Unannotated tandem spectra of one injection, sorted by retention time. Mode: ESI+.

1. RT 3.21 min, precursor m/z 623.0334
+++ (over 50%): 540.0049,623.0326 | ++ (15 to 50%): 393.9699,413.9769,455.9865,475.9942,477.9890,558.0175 | + (up to 15%): 287.9473,289.9420,290.9251,329.9581,331.9532,351.9563,353.9572,373.9641,395.9626,415.9736,457.9815,478.9966,541.0082,559.0157

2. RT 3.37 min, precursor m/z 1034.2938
+++ (over 50%): 413.2660 | ++ (15 to 50%): 301.1407,414.2683 | + (up to 15%): 189.0223,301.0977,302.1354,413.1432,415.2756,431.2744,571.3162,625.1755,643.9786,648.5367,731.6021,983.2388,1015.0643

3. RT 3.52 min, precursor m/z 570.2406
+++ (over 50%): 570.2419 | + (up to 15%): 148.0000,181.1165,215.0941,230.0413,385.2974,391.2485,393.2525,413.2623,487.1822,516.2173,523.1575,533.7241,552.1853,552.2331

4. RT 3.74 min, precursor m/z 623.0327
+++ (over 50%): 540.0059,623.0317 | ++ (15 to 50%): 393.9701,455.9876,475.9933,477.9890,558.0167 | + (up to 15%): 289.9438,290.9255,291.9365,331.9527,351.9568,353.9537,373.9628,395.9666,413.9756,415.9721,457.9815,478.9843,541.0114,559.0198

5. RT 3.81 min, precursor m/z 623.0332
+++ (over 50%): 540.0060,623.0312 | ++ (15 to 50%): 393.9701,413.9776,455.9853,475.9933,477.9885,558.0173 | + (up to 15%): 269.9350,287.9505,289.9442,290.9296,329.9555,331.9544,333.9483,351.9579,353.9562,373.9621,415.9720,457.9777,478.9831,541.0118

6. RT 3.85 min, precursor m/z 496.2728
+++ (over 50%): 126.0229 | ++ (15 to 50%): 145.1013,184.0722,199.1517,208.0639,213.1685,319.2413,335.2351,337.2482,462.2594 | + (up to 15%): 119.0826,126.0002,157.0948,159.1177,167.1229,183.1159,195.1174,197.1247,211.1506,225.1625,248.0897,463.2680

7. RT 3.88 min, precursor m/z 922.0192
+++ (over 50%): 922.0207 | + (up to 15%): 302.1299,375.1389,462.2704,471.2342,554.2237,849.0466

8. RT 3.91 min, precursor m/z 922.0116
+++ (over 50%): 922.0141 | + (up to 15%): 116.0720,120.0838,284.1312,337.2504,513.7141,572.2088,790.0017

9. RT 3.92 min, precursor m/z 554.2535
+++ (over 50%): 554.2511 | ++ (15 to 50%): 148.0060,429.2391,536.2301 | + (up to 15%): 184.0617,225.0350,241.1519,393.2456,394.2505,411.2193,411.2572,412.2360,427.2364,430.2583,500.2165,500.2597,516.2526,518.2372,519.2665,534.2051,537.2010,537.2426

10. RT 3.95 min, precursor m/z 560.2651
+++ (over 50%): 560.2641 | + (up to 15%): 126.0213,141.1076,148.0029,171.1132,184.0726,211.1194,229.1619,253.1876,255.1695,329.2089,342.9233,387.2295,388.1572,419.1968,488.2735,489.2959,506.2438,524.2430,540.2350,558.2290,558.2640

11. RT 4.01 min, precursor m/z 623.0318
+++ (over 50%): 540.0052,623.0306 | ++ (15 to 50%): 393.9707,415.9720,455.9870,475.9921,477.9892,558.0171 | + (up to 15%): 269.9343,289.9434,290.9277,291.9409,329.9570,331.9529,351.9579,353.9551,373.9622,395.9640,413.9760,457.9837,478.9836,541.0098

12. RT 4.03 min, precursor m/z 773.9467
+++ (over 50%): 462.2663,480.2758 | ++ (15 to 50%): 463.2694,481.2794,498.2864 | + (up to 15%): 126.0214,208.0636,337.2514,338.2537,355.2620,464.2669,482.2774,499.2899,500.2875

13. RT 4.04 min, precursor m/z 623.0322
+++ (over 50%): 540.0065,623.0313 | ++ (15 to 50%): 393.9700,455.9858,475.9913,477.9883,558.0179 | + (up to 15%): 125.9914,269.9355,289.9427,291.9367,311.9461,331.9525,351.9581,353.9549,373.9622,395.9637,413.9744,415.9730,457.9832,478.9859,541.0071

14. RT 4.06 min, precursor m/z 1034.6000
+++ (over 50%): 462.2655,480.2758 | ++ (15 to 50%): 463.2692,481.2791,498.2872 | + (up to 15%): 126.0213,337.2513,355.2624,464.2675,482.2778,483.2796,499.2913,500.2881,1031.5972,1032.6006

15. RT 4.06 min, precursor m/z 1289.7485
+++ (over 50%): 480.2753,498.2873,1031.5931,1032.5990 | ++ (15 to 50%): 462.2626,481.2795,499.2974,1033.5977 | + (up to 15%): 463.2728,464.2677,480.1533,481.1986,482.2777,500.2890,514.2940,516.3019,517.3044,995.5244,1013.5983,1014.5947,1031.4301,1034.6053

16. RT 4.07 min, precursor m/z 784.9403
+++ (over 50%): 462.2656,480.2751,538.2806 | ++ (15 to 50%): 463.2700,481.2785,498.2845,502.2578,520.2710,521.2761,539.2842 | + (up to 15%): 126.0218,148.0045,337.2535,338.2547,355.2611,481.2219,482.2834,484.2501,499.2934,503.2528,522.2744,540.2801

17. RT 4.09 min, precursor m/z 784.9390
+++ (over 50%): 462.2717,480.2780,538.2807,539.2833 | ++ (15 to 50%): 148.0079,463.2684,481.2835,482.2826,498.2723,502.2331,502.2635,503.2466,520.2714,521.2734 | + (up to 15%): 337.2491,391.1798,480.1675,496.2517,499.3065,522.2648,540.3083,541.2872

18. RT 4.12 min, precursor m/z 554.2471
+++ (over 50%): 554.2496 | ++ (15 to 50%): 184.0724,536.2344,537.2373 | + (up to 15%): 104.1102,126.0206,148.0051,180.1422,212.1515,276.0678,373.1180,383.3028,498.1772,502.2626,505.1579,518.1833,518.2357,519.2292,536.1508,538.2330,545.2382,552.2456

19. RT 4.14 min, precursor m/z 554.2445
+++ (over 50%): 554.2425 | ++ (15 to 50%): 184.0713,536.2244 | + (up to 15%): 109.1054,137.0445,148.0068,177.1218,359.2251,412.2019,457.3279,459.2888,459.3204,502.2446,510.1877,516.1968,518.1547,518.2217,520.2692,537.2385,538.2451,539.2900,552.2283

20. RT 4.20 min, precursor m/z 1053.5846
+++ (over 50%): 462.2650,538.2804 | ++ (15 to 50%): 463.2679,480.2764,498.2861,520.2686,536.2664,539.2824 | + (up to 15%): 337.2511,413.2666,464.2726,481.2827,482.2722,499.2932,500.2221,502.2515,516.2983,517.2995,521.2711,540.2823,560.2667,1053.5818

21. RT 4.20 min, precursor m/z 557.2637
+++ (over 50%): 554.2456 | ++ (15 to 50%): 536.2339,555.2477 | + (up to 15%): 121.1004,126.0193,127.0254,137.0476,161.1290,244.0190,337.2536,500.2071,501.2137,506.2129,518.2218,519.2429,520.2792,524.2527,537.2339,538.2444,554.0502,554.1189,555.1486

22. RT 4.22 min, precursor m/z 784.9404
+++ (over 50%): 462.2655,538.2797 | ++ (15 to 50%): 463.2704,480.2796,498.2885,520.2697,539.2833 | + (up to 15%): 319.2383,337.2488,338.2569,395.2496,413.2656,464.2646,481.2827,482.2751,484.2468,499.2950,502.2584,503.2605,516.2923,521.2744,540.2793

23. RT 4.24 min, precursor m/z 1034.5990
+++ (over 50%): 462.2659 | ++ (15 to 50%): 463.2696,480.2762,481.2798,498.2872 | + (up to 15%): 337.2513,338.2550,464.2661,482.2765,499.2907,500.2867,516.2966,517.3010,1031.5957,1032.5980

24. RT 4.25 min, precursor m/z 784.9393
+++ (over 50%): 462.2661,538.2803 | ++ (15 to 50%): 337.2502,463.2690,480.2762,498.2894,520.2708,539.2835 | + (up to 15%): 338.2560,395.2516,413.2635,464.2660,481.2804,482.2789,499.2909,502.2159,502.2577,503.2666,516.2972,517.2968,521.2748,540.2859

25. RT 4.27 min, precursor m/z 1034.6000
+++ (over 50%): 462.2655 | ++ (15 to 50%): 463.2695,480.2765,498.2867 | + (up to 15%): 319.2410,337.2515,338.2542,464.2674,465.2688,481.2808,482.2785,499.2904,500.2868,516.2967,517.3009,1031.5936,1032.5990

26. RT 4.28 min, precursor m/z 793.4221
+++ (over 50%): 462.2670,538.2780 | ++ (15 to 50%): 337.2523,463.2678,480.2790,498.2869,520.2737,539.2850 | + (up to 15%): 338.2549,413.2679,464.2645,481.2845,499.2884,500.2116,501.2044,502.2550,516.3038,518.2151,521.2787,540.2856,554.2461,560.2578

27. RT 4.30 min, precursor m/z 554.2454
+++ (over 50%): 554.2451 | + (up to 15%): 148.0028,184.0709,209.1306,337.2529,359.2245,380.0971,395.2494,413.2582,473.3143,484.2538,500.2225,501.1988,502.2374,502.2746,516.1907,518.2292,519.2237,520.2271,536.2350,537.2399,538.2460

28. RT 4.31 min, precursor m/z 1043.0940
+++ (over 50%): 462.2629,498.2867,538.2768 | ++ (15 to 50%): 463.2692,480.2780,481.2771,499.2837,516.2902,539.2852,1031.5946 | + (up to 15%): 464.2651,464.2882,481.2369,482.2757,498.2107,517.3038,533.3323,540.2692,540.3007,560.2642,1032.5830,1033.6051

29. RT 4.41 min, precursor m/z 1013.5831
+++ (over 50%): 462.2666 | ++ (15 to 50%): 463.2718,480.2748,481.2785,498.2883 | + (up to 15%): 319.2398,337.2020,337.2536,338.2333,353.2330,460.3078,464.2671,465.2815,482.2903,483.2832,499.2972,500.2647,500.2965,516.2941,520.2741,521.2766,560.2646

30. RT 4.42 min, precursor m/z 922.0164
+++ (over 50%): 922.0145 | ++ (15 to 50%): 593.2689 | + (up to 15%): 353.2461,444.3153,462.1785,462.2691,463.2657,498.2875,554.2281,560.2808

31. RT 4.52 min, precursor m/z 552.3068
+++ (over 50%): 184.0726,473.3225 | ++ (15 to 50%): 148.0036,415.3259,416.3176,455.3141,474.3294,475.3296,498.2650 | + (up to 15%): 104.1082,145.1021,397.3050,398.3094,417.3299,437.2872,439.3145,456.3038,457.3266,474.2614,499.2593,516.2787,534.3117

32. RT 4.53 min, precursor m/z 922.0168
+++ (over 50%): 575.2687,576.2667 | ++ (15 to 50%): 301.1392,386.2318,413.2572,457.1565,497.2876,535.2653,544.2643,577.2721,683.5604,691.2277,827.0970

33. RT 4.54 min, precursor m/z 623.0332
+++ (over 50%): 540.0069,623.0322 | ++ (15 to 50%): 393.9661,413.9754,455.9879,475.9937,477.9872,558.0173 | + (up to 15%): 269.9338,287.9491,289.9442,291.9342,329.9568,331.9536,351.9562,353.9550,395.9596,415.9750,457.9849,478.9892,541.0090,559.0178

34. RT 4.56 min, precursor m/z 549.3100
+++ (over 50%): 184.0726 | ++ (15 to 50%): 415.3159 | + (up to 15%): 104.1066,145.0973,147.1185,148.0032,161.1377,201.1595,213.1683,258.1062,379.2874,381.3195,397.3094,399.3328,412.1952,416.3138,417.3221,433.3287,471.3046,473.3397,502.2216,534.3146

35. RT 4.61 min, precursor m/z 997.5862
+++ (over 50%): 464.2811 | ++ (15 to 50%): 465.2842,482.2910 | + (up to 15%): 339.2681,462.2652,466.2824,483.2944,500.3020

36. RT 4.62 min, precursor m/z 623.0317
+++ (over 50%): 540.0067,623.0323 | ++ (15 to 50%): 393.9691,455.9876,475.9919,477.9889,558.0145 | + (up to 15%): 287.9498,289.9433,290.9265,329.9580,331.9520,333.9510,351.9597,353.9551,395.9658,413.9770,415.9719,457.9852,478.9828,541.0050,559.0182

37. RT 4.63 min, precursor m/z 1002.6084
+++ (over 50%): 464.2809 | ++ (15 to 50%): 465.2843 | + (up to 15%): 339.2669,466.2831,482.2913,483.2947,500.3010

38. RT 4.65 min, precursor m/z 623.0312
+++ (over 50%): 540.0058,623.0306 | ++ (15 to 50%): 393.9707,455.9862,475.9935,477.9896,558.0166 | + (up to 15%): 269.9366,289.9434,291.9388,331.9502,333.9456,349.9661,351.9594,353.9544,395.9639,413.9768,415.9729,457.9844,478.9889,541.0075,559.0205

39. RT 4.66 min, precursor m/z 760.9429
+++ (over 50%): 464.2806,522.2842 | ++ (15 to 50%): 465.2808,482.2939,486.2648,504.2721,523.2926 | + (up to 15%): 148.0000,201.1590,208.0630,339.2683,466.2836,467.2792,483.2990,487.2671,488.2792,500.2986,505.2788,506.2590,522.1594,524.2836

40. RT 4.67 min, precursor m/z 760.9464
+++ (over 50%): 464.2820,522.2857 | ++ (15 to 50%): 465.2866,482.2916,486.2650,504.2770,523.2876 | + (up to 15%): 148.0019,201.1623,288.1221,339.2700,466.2851,467.2789,483.2991,486.1877,487.2642,488.2597,500.3017,505.2750,506.2805,524.2905

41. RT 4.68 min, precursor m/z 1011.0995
+++ (over 50%): 464.2815,522.2856 | ++ (15 to 50%): 465.2837,482.2909,523.2890 | + (up to 15%): 462.2743,466.2330,466.2849,480.2753,483.2413,483.2936,484.2915,486.2646,500.3012,501.3053,504.2674,520.2619,521.2708,523.1998,524.2894,999.6102,1000.6045

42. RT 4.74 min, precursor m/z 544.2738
+++ (over 50%): 544.2674 | ++ (15 to 50%): 126.0224,490.2930 | + (up to 15%): 145.0973,147.1151,159.1152,161.1303,185.1302,213.1641,227.1797,228.1847,236.0955,241.1999,255.1795,365.2743,366.2807,382.2083,413.2654,413.2996,491.2949,492.2859,542.2256

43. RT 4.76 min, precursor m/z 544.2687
+++ (over 50%): 544.2653 | + (up to 15%): 126.0215,145.0984,159.1253,171.1047,171.1203,173.1020,211.1502,227.1844,236.0896,242.0009,295.2035,366.2851,413.2990,431.3167,490.2972,491.3046,502.2287,520.2513,526.1995,526.2466,542.2525

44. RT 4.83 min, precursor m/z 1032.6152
+++ (over 50%): 464.2822 | ++ (15 to 50%): 465.2844,482.2939 | + (up to 15%): 399.3206,413.2679,417.3368,418.3396,462.2639,466.2800,479.2758,480.2914,483.2884,497.2872,498.2912,500.3015,501.3096

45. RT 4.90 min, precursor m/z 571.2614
+++ (over 50%): 571.2564 | + (up to 15%): 184.0734,439.3004,455.2851,457.3341,458.3327,473.3127,475.3378,476.2997,476.3377,517.2482,533.3457,535.2441,536.2401,553.2013,553.2526,554.2171,554.2501,555.2043,555.2497,569.2253,569.2581

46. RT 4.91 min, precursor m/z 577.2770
+++ (over 50%): 577.2778 | ++ (15 to 50%): 142.9358,148.0029,184.0750,526.2974 | + (up to 15%): 142.8952,213.1636,227.1800,379.2976,380.3020,457.3461,504.2642,504.3127,505.3179,524.2783,526.2051,538.2499,544.2938,544.3542,545.3176,562.3162,575.2556

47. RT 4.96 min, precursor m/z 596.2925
+++ (over 50%): 596.2886 | + (up to 15%): 97.0667,98.0602,134.9764,179.1570,184.0764,190.9719,240.0892,269.0782,413.2692,419.2999,499.3298,554.2263,559.1854,578.2554,579.2830,593.2333,594.2629

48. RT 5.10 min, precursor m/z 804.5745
+++ (over 50%): 413.2637 | ++ (15 to 50%): 414.2732 | + (up to 15%): 301.1428,413.1583,414.1930,415.2756,454.2824

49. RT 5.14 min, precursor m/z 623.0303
+++ (over 50%): 540.0038,623.0340 | ++ (15 to 50%): 393.9675,413.9757,415.9666,455.9854,475.9941,477.9931,558.0208 | + (up to 15%): 269.9329,287.9446,289.9421,290.9276,331.9551,333.9514,351.9608,353.9588,373.9648,457.9845,478.9825,541.0139,559.0255

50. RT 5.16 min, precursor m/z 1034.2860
+++ (over 50%): 413.2664 | ++ (15 to 50%): 414.2685 | + (up to 15%): 172.0096,184.0646,301.1325,413.1197,413.1557,415.2525,442.3170,451.9861,454.2985,465.2712,538.2728,544.2849,577.2787,643.9958,777.0983,887.7206

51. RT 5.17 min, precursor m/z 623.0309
+++ (over 50%): 540.0069,623.0314 | ++ (15 to 50%): 331.9530,393.9712,413.9777,415.9742,455.9874,475.9943,477.9884,558.0161 | + (up to 15%): 125.9915,204.9757,245.9368,269.9348,287.9469,289.9452,290.9221,333.9449,351.9607,457.9755,478.9871,541.0084

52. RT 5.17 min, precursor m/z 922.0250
+++ (over 50%): 922.0166 | + (up to 15%): 140.9945,184.0677,258.0550,314.2403,550.9979,560.2658,632.8484

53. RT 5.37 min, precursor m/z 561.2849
+++ (over 50%): 142.9389,561.2866 | ++ (15 to 50%): 184.0728 | + (up to 15%): 104.1094,135.0836,143.9397,147.1190,148.0082,185.1307,201.1526,255.1824,264.2719,437.1828,501.2557,505.2997,506.3032,520.2098,523.2304,528.2994,538.2438,559.2679

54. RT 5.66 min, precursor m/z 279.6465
+++ (over 50%): 184.0731,240.0992 | ++ (15 to 50%): 104.1052,124.9995,181.0252,190.9644,216.9783 | + (up to 15%): 112.9867,129.0666,136.9257,149.0190,166.0602,167.0200,184.0298,185.0773,198.9708,228.9728,233.1393,234.9911,258.0432,266.9973,273.0067

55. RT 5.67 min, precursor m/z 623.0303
+++ (over 50%): 540.0060,623.0308 | ++ (15 to 50%): 393.9704,413.9777,415.9710,455.9847,475.9890,477.9895,558.0178 | + (up to 15%): 125.9909,184.0733,245.9408,289.9431,331.9488,349.9594,351.9618,352.9449,353.9548,457.9855,478.9873,541.0057,559.0328

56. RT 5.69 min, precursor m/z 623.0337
+++ (over 50%): 540.0034,623.0312 | ++ (15 to 50%): 393.9682,413.9783,455.9891,475.9913,477.9903,558.0145 | + (up to 15%): 125.9893,184.0719,269.9398,287.9441,289.9402,331.9566,351.9583,353.9561,373.9595,395.9699,411.9836,415.9752,457.9882,541.0125

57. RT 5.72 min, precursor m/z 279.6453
+++ (over 50%): 184.0732 | ++ (15 to 50%): 104.1058,149.0133,216.9777,228.9774 | + (up to 15%): 112.9879,124.9975,130.9998,150.0402,167.0234,172.9524,181.0263,185.0768,190.9601,192.9561,198.9683,224.1061,240.0987,244.0260,246.9879,258.0427,273.0039

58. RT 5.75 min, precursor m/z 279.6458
+++ (over 50%): 184.0723 | ++ (15 to 50%): 104.1070,112.9903,149.0124,190.9644,216.9806,228.9803 | + (up to 15%): 124.9995,131.0022,136.9342,167.0263,172.9517,181.0255,185.0763,192.9563,210.9679,224.1053,240.1028,244.0201,246.9870,258.0431,273.0060

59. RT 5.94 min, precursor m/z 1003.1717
+++ (over 50%): 496.3398,518.3193 | ++ (15 to 50%): 104.1067,184.0747,497.3444,519.3246,991.6797 | + (up to 15%): 184.0447,459.2477,496.2421,498.3358,510.3463,519.2358,520.3253,521.3536,522.3532,523.3449,546.3466,991.6113,992.6351,992.6746,992.7172

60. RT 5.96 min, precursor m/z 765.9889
+++ (over 50%): 518.3216 | ++ (15 to 50%): 104.1062,184.0741,459.2478,519.3253 | + (up to 15%): 105.1061,146.9829,185.0761,240.1030,460.1678,460.2567,461.2322,461.2723,478.3355,496.3435,497.3139,497.3577,518.2347,520.3334,522.3609,544.3112,546.3510

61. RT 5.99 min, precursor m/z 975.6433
+++ (over 50%): 496.3380 | ++ (15 to 50%): 104.1057,184.0736,497.3450 | + (up to 15%): 185.0750,313.2688,339.2838,478.3308,480.3084,485.2670,496.2361,498.3425,518.3210,522.3447,544.3405,545.3441

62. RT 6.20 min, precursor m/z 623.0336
+++ (over 50%): 540.0064,623.0338 | ++ (15 to 50%): 393.9695,413.9792,415.9714,455.9874,475.9932,477.9872,558.0165 | + (up to 15%): 184.0742,269.9419,289.9410,329.9523,331.9534,339.2925,351.9550,353.9575,416.9660,457.9838,539.9092,541.0029,621.3173

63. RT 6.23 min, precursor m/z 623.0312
+++ (over 50%): 540.0060,623.0327 | ++ (15 to 50%): 184.0713,393.9698,413.9742,455.9866,475.9892,477.9871,558.0175 | + (up to 15%): 204.9718,287.9433,289.9407,291.9391,331.9502,333.9496,349.9593,351.9602,395.9698,415.9760,457.9786,478.9810,541.0056

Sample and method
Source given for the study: animalia
Mass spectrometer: maXis
Preparation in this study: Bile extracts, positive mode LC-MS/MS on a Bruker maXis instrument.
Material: bile
Method: positive mode LC-MS/MS, maXis
Title: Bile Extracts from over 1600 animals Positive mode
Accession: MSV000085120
